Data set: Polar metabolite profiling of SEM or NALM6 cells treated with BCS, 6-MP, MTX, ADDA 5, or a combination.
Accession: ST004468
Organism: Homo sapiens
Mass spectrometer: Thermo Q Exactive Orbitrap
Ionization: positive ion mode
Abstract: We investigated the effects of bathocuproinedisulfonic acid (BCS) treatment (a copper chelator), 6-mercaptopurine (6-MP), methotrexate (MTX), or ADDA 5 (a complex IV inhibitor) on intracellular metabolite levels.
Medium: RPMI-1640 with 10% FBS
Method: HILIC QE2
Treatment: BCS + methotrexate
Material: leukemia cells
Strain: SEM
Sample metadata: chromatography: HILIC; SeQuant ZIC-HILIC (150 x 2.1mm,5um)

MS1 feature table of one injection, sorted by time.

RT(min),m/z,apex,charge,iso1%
7.22,285.119,3.1e5,-,-
7.22,353.119,3.0e5,-,-
7.22,268.129,2.7e5,-,-
7.22,338.098,2.7e5,-,-
7.22,121.063,2.6e5,-,-
7.22,223.071,2.5e5,-,-
7.22,444.124,2.5e5,-,-
7.22,512.097,2.5e5,-,-
7.22,218.085,2.5e5,-,-
7.22,342.092,2.4e5,-,-
7.22,298.103,2.3e5,-,-
7.22,205.191,2.3e5,-,-
7.22,455.090,2.2e5,-,-
7.22,300.119,2.2e5,-,-
7.22,401.118,2.1e5,-,-
7.22,442.144,2.1e5,-,-
7.22,95.060,1.9e5,-,-
7.22,129.066,1.7e5,-,-
7.22,367.077,1.6e5,-,-
7.22,337.103,1.5e5,-,-
7.24,340.113,1.2e6,-,-
7.24,116.067,1.2e6,-,-
7.24,121.081,9.9e5,-,-
7.24,341.097,8.4e5,-,-
7.24,357.092,7.9e5,-,-
7.24,272.087,7.4e5,-,-
7.24,415.080,7.0e5,1,34
7.24,310.066,6.1e5,-,-
7.24,329.097,5.9e5,-,-
7.24,121.076,5.1e5,-,-
7.24,356.108,5.1e5,-,-
7.24,412.098,4.6e5,-,-
7.24,457.064,4.4e5,-,-
7.24,389.119,4.3e5,-,-
7.24,424.080,3.9e5,-,-
7.24,468.124,3.8e5,-,-
7.24,314.134,3.7e5,-,-
7.24,177.066,3.2e5,-,-
7.24,398.118,3.1e5,-,-
7.24,367.059,2.9e5,-,-
7.24,314.098,2.7e5,-,-
7.24,150.055,2.6e5,-,-
7.24,342.129,2.6e5,-,-
7.24,539.108,2.4e5,-,-
7.24,135.055,2.3e5,-,-
7.24,380.108,2.3e5,-,-
7.24,345.092,2.2e5,-,-
7.24,419.129,2.1e5,-,-
7.24,426.113,2.0e5,-,-
7.24,440.081,1.9e5,-,-
7.27,239.066,1.2e6,-,-
7.27,186.040,1.1e6,-,-
7.27,243.097,1.1e6,-,-
7.27,121.040,8.7e5,-,-
7.27,525.146,8.6e5,-,-
7.27,328.077,8.6e5,-,-
7.27,385.087,8.3e5,-,-
7.27,371.054,7.9e5,-,-
7.27,241.082,6.5e5,-,-
7.27,438.060,5.6e5,-,-
7.27,325.103,5.2e5,-,-
7.27,395.129,5.1e5,-,-
7.27,172.024,4.4e5,-,-
7.27,190.107,3.8e5,-,-
7.27,181.061,3.7e5,-,-
7.27,187.108,3.7e5,-,-
7.27,416.129,3.5e5,-,-
7.27,258.073,3.2e5,-,-
7.27,158.092,3.2e5,-,-
7.27,476.036,3.1e5,-,-
7.27,441.059,3.1e5,-,-
7.27,253.118,3.0e5,-,-
7.27,493.102,2.9e5,-,-
7.27,332.097,2.8e5,-,-
7.27,414.114,2.8e5,-,-
7.27,535.112,2.8e5,-,-
7.27,143.045,2.7e5,-,-
7.27,495.135,2.7e5,-,-
7.27,367.005,2.6e5,-,-
7.27,482.086,2.6e5,-,-
7.27,353.098,2.5e5,-,-
7.27,400.080,2.5e5,-,-
7.27,488.151,2.4e5,-,-
7.27,413.082,2.4e5,-,-
7.27,401.082,2.3e5,-,-
7.27,524.043,2.1e5,-,-
7.27,559.997,2.0e5,-,-
7.27,498.135,2.0e5,-,-
7.27,282.060,2.0e5,-,-
7.27,139.087,1.8e5,-,-
7.29,199.071,1.3e6,-,-
7.29,258.061,1.3e6,-,-
7.29,149.071,1.3e6,-,-
7.29,155.045,9.3e5,-,-
7.29,391.134,8.2e5,-,-
7.29,165.066,6.9e5,-,-
7.29,313.066,6.3e5,-,-
7.29,375.103,5.7e5,-,-
7.29,329.061,5.4e5,-,-
7.29,527.097,5.2e5,-,-
